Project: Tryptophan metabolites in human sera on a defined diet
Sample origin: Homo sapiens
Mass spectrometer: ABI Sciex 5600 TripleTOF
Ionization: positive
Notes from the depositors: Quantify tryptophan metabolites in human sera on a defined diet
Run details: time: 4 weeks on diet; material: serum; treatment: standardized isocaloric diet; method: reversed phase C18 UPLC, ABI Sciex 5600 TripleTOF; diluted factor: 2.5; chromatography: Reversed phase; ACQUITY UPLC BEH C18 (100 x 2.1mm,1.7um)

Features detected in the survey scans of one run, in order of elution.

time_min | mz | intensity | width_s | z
2.95 | 187.077 | 2.5e2 | 9 | -
2.95 | 381.324 | 1.5e2 | 18 | -
2.95 | 172.112 | 1.4e2 | 12 | -
2.95 | 99.052 | 1.4e2 | 9 | -
2.95 | 110.969 | 1.3e2 | 18 | -
2.95 | 129.065 | 1.2e2 | 11 | -
2.95 | 107.959 | 1.2e2 | 30 | -
2.95 | 114.064 | 1.1e2 | 7 | -
2.95 | 131.941 | 1.1e2 | 14 | -
2.95 | 186.129 | 9.1e1 | 37 | -
2.95 | 115.949 | 8.8e1 | 37 | -
2.95 | 104.016 | 8.0e1 | 28 | -
2.95 | 184.903 | 7.4e1 | 14 | -
2.95 | 218.950 | 7.2e1 | 9 | -
2.95 | 211.165 | 6.2e1 | 18 | -
2.95 | 223.088 | 5.0e1 | 21 | -
2.95 | 179.126 | 4.7e1 | 11 | -
2.99 | 95.056 | 6.7e1 | 115 | -
2.99 | 121.112 | 4.6e1 | 21 | -
2.99 | 163.955 | 3.8e1 | 16 | -
3.07 | 91.061 | 4.7e2 | 12 | -
3.07 | 130.171 | 2.0e2 | 16 | -
3.07 | 113.069 | 1.4e2 | 18 | -
3.07 | 204.106 | 7.8e1 | 30 | -
3.11 | 160.112 | 2.2e2 | 16 | -
3.11 | 195.141 | 1.9e2 | 21 | -
3.11 | 200.092 | 1.4e2 | 11 | -
3.11 | 221.139 | 1.1e2 | 30 | -
3.11 | 130.096 | 1.1e2 | 16 | -
3.11 | 193.143 | 7.7e1 | 34 | -
3.11 | 84.086 | 7.1e1 | 53 | -
3.15 | 202.127 | 2.6e2 | 9 | -
3.15 | 274.122 | 1.0e2 | 23 | -
3.15 | 193.942 | 6.8e1 | 14 | -
3.15 | 236.192 | 5.6e1 | 14 | -
3.18 | 124.050 | 2.5e2 | 9 | -
3.18 | 152.048 | 1.6e2 | 7 | -
3.18 | 182.096 | 9.2e1 | 14 | -
3.18 | 125.109 | 6.2e1 | 21 | -
3.18 | 239.167 | 4.8e1 | 16 | -
3.18 | 194.101 | 3.2e1 | 23 | -
3.22 | 185.100 | 5.4e2 | 11 | -
3.22 | 225.097 | 3.9e2 | 16 | -
3.22 | 187.113 | 2.4e2 | 11 | -
3.22 | 121.076 | 1.6e2 | 14 | -
3.22 | 158.096 | 1.4e2 | 23 | -
3.22 | 268.992 | 1.0e2 | 25 | -
3.22 | 248.175 | 8.5e1 | 16 | -
3.22 | 229.168 | 7.9e1 | 18 | -
3.22 | 180.083 | 7.5e1 | 30 | -
3.22 | 107.058 | 6.3e1 | 11 | -
3.22 | 227.961 | 5.8e1 | 9 | -
3.26 | 176.091 | 5.2e2 | 9 | -
3.26 | 109.073 | 5.2e2 | 11 | -
3.26 | 127.086 | 3.8e2 | 7 | -
3.26 | 173.096 | 3.7e2 | 9 | -
3.26 | 81.075 | 3.0e2 | 7 | -
3.26 | 167.086 | 2.7e2 | 23 | -
3.26 | 111.053 | 2.6e2 | 9 | -
3.26 | 128.082 | 1.9e2 | 11 | -
3.26 | 236.967 | 1.8e2 | 11 | -
3.26 | 159.061 | 1.1e2 | 23 | -
3.26 | 139.016 | 8.6e1 | 14 | -
3.26 | 112.085 | 7.4e1 | 67 | -
3.26 | 160.978 | 4.6e1 | 12 | -
3.26 | 56.015 | 4.1e1 | 25 | -
3.26 | 150.069 | 3.0e1 | 30 | -
3.30 | 115.973 | 4.1e2 | 25 | -
3.30 | 197.148 | 3.7e2 | 18 | -
3.30 | 139.087 | 3.6e2 | 18 | -
3.30 | 149.106 | 2.7e2 | 18 | -
3.30 | 219.197 | 2.6e2 | 25 | -
3.30 | 144.114 | 2.1e2 | 9 | -
3.30 | 135.957 | 1.9e2 | 9 | -
3.30 | 172.114 | 1.9e2 | 23 | -
3.30 | 141.103 | 1.9e2 | 11 | -
3.30 | 126.977 | 1.8e2 | 23 | -
3.30 | 371.147 | 1.7e2 | 14 | -
3.30 | 158.017 | 1.7e2 | 14 | -
3.30 | 167.933 | 1.2e2 | 37 | -
3.30 | 151.126 | 1.2e2 | 18 | -
3.30 | 218.125 | 1.2e2 | 18 | -
3.30 | 111.089 | 1.1e2 | 18 | -
3.30 | 235.123 | 1.0e2 | 11 | -
3.30 | 150.039 | 1.0e2 | 30 | -
3.30 | 234.971 | 9.8e1 | 18 | -
3.30 | 100.941 | 8.3e1 | 9 | -
3.30 | 123.091 | 8.1e1 | 28 | -
3.30 | 85.947 | 6.8e1 | 28 | -
3.34 | 97.072 | 5.8e1 | 18 | -
3.34 | 146.130 | 5.6e1 | 18 | -
3.34 | 199.187 | 4.2e1 | 32 | -
3.34 | 82.019 | 3.4e1 | 14 | -
3.38 | 126.102 | 6.2e2 | 7 | -
3.38 | 230.128 | 1.0e2 | 16 | -
3.38 | 111.973 | 5.8e1 | 23 | -
3.41 | 203.111 | 3.5e2 | 18 | -
3.41 | 157.098 | 3.1e2 | 18 | -
3.41 | 271.294 | 1.0e2 | 16 | -
3.41 | 141.081 | 9.8e1 | 23 | -
3.41 | 355.106 | 9.3e1 | 16 | -
3.41 | 81.022 | 6.7e1 | 23 | -
3.41 | 142.979 | 6.2e1 | 25 | -
3.41 | 135.091 | 5.4e1 | 14 | -
3.45 | 464.491 | 5.7e2 | 11 | -
3.45 | 195.934 | 5.0e2 | 25 | -
3.45 | 198.095 | 4.8e2 | 21 | -
3.45 | 225.283 | 4.7e2 | 9 | -
3.45 | 391.332 | 4.7e2 | 11 | -
3.45 | 170.097 | 4.5e2 | 14 | -
3.45 | 177.965 | 3.9e2 | 21 | -
3.45 | 236.970 | 3.6e2 | 14 | -
3.45 | 341.130 | 3.4e2 | 16 | -
3.45 | 199.116 | 3.3e2 | 14 | -
3.45 | 169.114 | 3.3e2 | 11 | -
3.45 | 220.135 | 3.2e2 | 21 | -
3.45 | 140.105 | 3.1e2 | 21 | -
3.45 | 187.079 | 2.8e2 | 18 | -
3.45 | 149.037 | 2.8e2 | 78 | -
3.45 | 136.934 | 2.8e2 | 14 | -
3.45 | 190.952 | 2.7e2 | 18 | -
3.45 | 279.123 | 2.6e2 | 9 | -
3.45 | 127.050 | 2.5e2 | 30 | -
3.45 | 290.910 | 2.4e2 | 11 | -
3.45 | 145.063 | 2.4e2 | 9 | -
3.45 | 282.308 | 2.4e2 | 9 | -
3.45 | 234.115 | 2.2e2 | 21 | -
3.45 | 369.394 | 2.2e2 | 11 | -
3.45 | 161.986 | 2.1e2 | 14 | -
3.45 | 126.065 | 2.0e2 | 21 | -
3.45 | 384.345 | 2.0e2 | 14 | -
3.45 | 143.094 | 2.0e2 | 14 | -
3.45 | 142.099 | 2.0e2 | 11 | -
3.45 | 138.067 | 1.9e2 | 11 | -
3.45 | 202.971 | 1.8e2 | 21 | -
3.45 | 355.150 | 1.8e2 | 11 | -
3.45 | 309.873 | 1.7e2 | 9 | -
3.45 | 212.995 | 1.7e2 | 11 | -
3.45 | 155.121 | 1.6e2 | 11 | -
3.45 | 275.917 | 1.5e2 | 21 | -
3.45 | 99.088 | 1.5e2 | 21 | -
3.45 | 219.127 | 1.5e2 | 18 | -
3.45 | 232.928 | 1.4e2 | 9 | -
3.45 | 101.067 | 1.4e2 | 11 | -
3.45 | 270.919 | 1.4e2 | 28 | -
3.45 | 168.083 | 1.3e2 | 23 | -
3.45 | 140.083 | 1.3e2 | 11 | -
3.45 | 141.177 | 1.3e2 | 9 | -
3.45 | 258.911 | 1.3e2 | 14 | -
3.45 | 197.100 | 1.2e2 | 11 | -
3.45 | 180.119 | 1.2e2 | 16 | -
3.45 | 175.993 | 1.2e2 | 23 | -
3.45 | 383.338 | 1.2e2 | 11 | -
3.45 | 96.052 | 1.2e2 | 62 | -
3.45 | 152.084 | 1.2e2 | 14 | -
3.45 | 165.070 | 1.1e2 | 11 | -
3.45 | 86.066 | 1.1e2 | 34 | -
3.45 | 113.141 | 9.9e1 | 14 | -
3.45 | 154.100 | 9.8e1 | 23 | -
3.45 | 139.052 | 9.3e1 | 67 | -
3.45 | 179.123 | 9.2e1 | 21 | -
3.45 | 85.107 | 9.1e1 | 9 | -
3.45 | 171.166 | 8.4e1 | 23 | -
3.45 | 153.105 | 7.9e1 | 23 | -
3.45 | 121.111 | 6.5e1 | 21 | -
3.45 | 100.047 | 6.4e1 | 14 | -
3.45 | 164.935 | 6.3e1 | 11 | -
3.45 | 155.014 | 6.2e1 | 16 | -
3.45 | 201.095 | 5.6e1 | 18 | -
3.45 | 79.005 | 5.2e1 | 11 | -
3.45 | 153.068 | 4.9e1 | 30 | -
3.45 | 122.073 | 4.7e1 | 21 | -
3.45 | 130.019 | 4.5e1 | 14 | -
3.45 | 118.132 | 4.3e1 | 16 | -
3.49 | 61.043 | 3.9e2 | 69 | -
3.49 | 64.002 | 1.1e2 | 23 | -
3.49 | 103.047 | 3.6e1 | 16 | -
3.53 | 144.078 | 2.5e2 | 11 | -
3.53 | 371.140 | 2.0e2 | 21 | -
3.53 | 110.019 | 1.6e2 | 11 | -
3.53 | 171.096 | 1.0e2 | 25 | -
3.53 | 163.955 | 8.8e1 | 14 | -
3.53 | 123.128 | 7.6e1 | 25 | -
3.53 | 153.079 | 7.1e1 | 16 | -
3.53 | 111.125 | 6.0e1 | 25 | -
3.53 | 133.113 | 5.3e1 | 14 | -
3.53 | 91.510 | 4.4e1 | 21 | -
3.61 | 203.073 | 2.7e2 | 18 | -
3.61 | 171.128 | 1.4e2 | 9 | -
3.61 | 150.092 | 4.8e1 | 18 | -
3.61 | 115.048 | 4.1e1 | 18 | -
3.61 | 243.993 | 4.0e1 | 18 | -
3.64 | 196.081 | 4.5e2 | 7 | -
3.64 | 75.950 | 3.9e1 | 21 | -
3.72 | 100.083 | 2.5e2 | 12 | -
3.72 | 125.996 | 5.0e1 | 39 | -
3.72 | 84.086 | 4.0e1 | 9 | -
3.72 | 191.125 | 3.6e1 | 16 | -
3.76 | 239.174 | 4.1e2 | 14 | -
3.76 | 166.102 | 3.2e2 | 11 | -
